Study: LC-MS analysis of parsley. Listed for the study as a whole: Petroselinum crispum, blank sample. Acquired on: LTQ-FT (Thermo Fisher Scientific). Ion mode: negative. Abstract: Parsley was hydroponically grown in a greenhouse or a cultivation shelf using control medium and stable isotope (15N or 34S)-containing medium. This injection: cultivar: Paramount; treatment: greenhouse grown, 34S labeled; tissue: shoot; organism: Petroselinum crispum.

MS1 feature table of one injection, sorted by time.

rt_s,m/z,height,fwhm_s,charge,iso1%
3043,1036.1481,2.0e4,18,-,-
3043,1381.3052,2.0e4,57,-,-
3043,690.6804,2.0e4,17,-,-
3043,480.4666,1.9e4,24,-,-
3043,991.2177,1.8e4,18,1,48
3043,697.1624,1.7e4,26,1,35
3045,1093.2475,4.7e4,17,1,45
3045,581.6196,3.3e4,18,-,-
3045,953.3311,3.2e4,11,1,43
3045,526.2304,3.0e4,18,-,-
3045,650.0456,2.8e4,15,-,-
3045,736.7129,2.2e4,15,-,-
3045,690.6697,2.2e4,28,-,-
3045,552.5420,2.1e4,34,-,-
3045,617.1518,2.1e4,24,1,36
3045,480.4732,2.1e4,15,-,-
3048,963.3160,2.5e4,26,1,50
3048,481.2298,2.4e4,13,1,26
3048,615.0764,1.8e4,26,-,-
3050,1019.2690,5.1e4,15,1,56
3050,611.2565,4.8e4,15,1,24
3050,531.1516,2.9e4,18,1,27
3052,1033.2839,3.8e4,11,1,36
3052,957.2313,2.2e4,13,1,41
3054,515.1776,9.5e4,13,1,25
3054,1097.3730,4.8e4,16,1,52
3054,705.2039,4.5e4,15,1,32
3054,975.2422,2.5e4,19,1,49
3054,949.3931,1.9e4,13,1,61
3056,509.2246,8.2e4,16,1,23
3056,597.1832,4.8e4,34,-,-
3056,761.2300,4.2e4,14,1,48
3056,1001.4459,2.0e4,13,-,-
3058,413.1457,2.7e4,16,1,16
3058,661.2715,2.6e4,18,1,31
3061,1019.3414,3.9e4,29,1,47
3062,1093.3415,2.6e4,12,1,57
3062,581.6435,2.2e4,21,-,-
3062,526.2469,2.1e4,14,1,20
3062,908.1947,2.0e4,8,2,76
3062,650.0678,2.0e4,16,-,-
3062,1329.3010,1.8e4,10,-,-
3064,443.1928,6.0e4,23,1,19
3064,679.3550,3.2e4,37,1,33
3066,423.2241,2.1e4,16,-,-
3066,821.2151,2.0e4,14,1,37
3070,569.1883,3.1e4,15,1,22
3070,581.6054,2.4e4,15,-,-
3070,1313.2699,2.2e4,17,1,69
3070,650.0271,1.9e4,15,-,-
3072,991.3109,4.4e4,17,1,49
3072,1253.2859,2.8e4,15,1,57
3072,587.1415,2.2e4,15,1,28
3072,931.2527,1.9e4,13,1,66
3075,1283.2954,6.3e4,15,1,64
3075,284.0329,3.9e4,18,1,14
3075,435.2241,3.7e4,16,1,23
3075,883.2307,2.4e4,24,1,44
3075,953.3308,2.2e4,13,1,37
3077,481.2298,5.0e4,18,1,20
3077,1225.2906,4.6e4,16,1,59
3077,983.3426,3.8e4,13,1,46
3077,1183.3740,3.1e4,13,1,56
3077,526.2162,2.1e4,17,-,-
3079,633.1832,6.8e4,18,1,28
3079,695.3501,2.2e4,29,1,35
3079,605.3186,1.8e4,21,1,33
3079,621.1831,1.8e4,18,1,39
3081,1223.3847,5.3e4,16,1,66
3081,761.2301,4.7e4,16,1,33
3086,651.3236,8.2e4,16,1,37
3086,772.2094,2.4e4,14,1,40
3086,551.3447,2.3e4,12,1,25
3086,691.1518,2.0e4,16,1,31
3089,613.2508,1.0e5,14,1,29
3089,511.1464,4.6e4,21,1,24
3091,533.2245,4.4e4,23,1,31
3093,423.2241,6.7e4,13,1,18
3093,469.2296,4.4e4,16,1,23
3093,1227.2682,2.7e4,40,1,61
3093,1021.2629,2.6e4,20,1,56
3093,1125.3307,2.0e4,16,1,74
3095,971.3420,4.1e4,13,1,34
3095,767.3709,3.8e4,37,1,38
3095,466.1988,2.3e4,18,1,28
3095,581.6296,1.8e4,18,-,-
3095,526.2398,1.8e4,20,-,-
3098,1139.3102,8.5e4,15,1,50
3098,593.1517,6.8e4,15,1,24
3098,699.2508,2.6e4,15,1,37
3098,651.1561,2.4e4,10,1,28
3098,647.2923,1.9e4,17,1,34
3100,733.1987,2.6e4,17,1,35
3100,537.1256,2.1e4,22,1,33
3100,839.3925,2.0e4,73,1,38
3102,579.3030,2.9e4,15,1,29
3102,1019.3411,2.8e4,24,1,57
3102,1183.3938,1.7e4,15,1,60
3104,633.1832,4.5e4,19,1,27
3104,1121.2781,3.1e4,21,1,63
